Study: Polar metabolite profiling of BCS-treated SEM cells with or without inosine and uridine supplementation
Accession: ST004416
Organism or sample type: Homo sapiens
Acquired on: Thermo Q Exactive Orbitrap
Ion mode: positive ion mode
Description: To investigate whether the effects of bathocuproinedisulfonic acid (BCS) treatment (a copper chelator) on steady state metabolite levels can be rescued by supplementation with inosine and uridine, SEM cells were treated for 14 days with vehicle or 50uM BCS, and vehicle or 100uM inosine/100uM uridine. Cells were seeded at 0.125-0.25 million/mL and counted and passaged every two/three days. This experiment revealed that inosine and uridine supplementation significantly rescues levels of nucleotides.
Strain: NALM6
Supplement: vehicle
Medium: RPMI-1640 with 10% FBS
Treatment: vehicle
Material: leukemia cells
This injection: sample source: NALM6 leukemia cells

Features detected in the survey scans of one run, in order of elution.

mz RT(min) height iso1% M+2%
812.545 1.92 5.5e5 - -
440.285 1.92 5.4e5 - -
818.606 1.92 5.2e5 - -
811.050 1.92 5.1e5 - -
594.049 1.92 5.1e5 - -
82.386 1.92 4.6e5 - -
79.940 1.92 4.2e5 - -
569.695 1.92 4.0e5 - -
84.831 1.92 3.9e5 - -
686.431 1.93 9.2e5 - -
820.619 1.93 8.5e5 - -
639.410 1.93 7.6e5 75 -
689.557 1.93 7.3e5 - -
862.534 1.93 7.0e5 - -
761.514 1.93 6.3e5 - -
736.462 1.93 6.0e5 - -
720.550 1.93 5.7e5 - -
678.505 1.93 5.5e5 - -
598.061 1.93 5.3e5 - -
87.398 1.93 3.9e5 - -
299.161 1.95 9.3e5 - -
774.482 1.95 9.1e5 - -
667.442 1.95 8.9e5 75 -
742.570 1.95 8.7e5 - -
818.509 1.95 8.4e5 - -
878.604 1.95 8.3e5 - -
939.597 1.95 7.9e5 88 -
822.538 1.95 7.5e5 - -
125.000 1.95 7.5e5 - -
690.540 1.95 6.8e5 - -
794.506 1.95 6.7e5 - -
837.545 1.95 6.5e5 - -
838.028 1.95 6.5e5 - -
599.381 1.95 6.2e5 - -
880.588 1.95 6.1e5 - -
646.435 1.95 6.0e5 - -
642.404 1.95 5.2e5 - -
87.175 1.95 5.0e5 - -
583.386 1.95 4.9e5 - -
742.536 1.95 4.5e5 - -
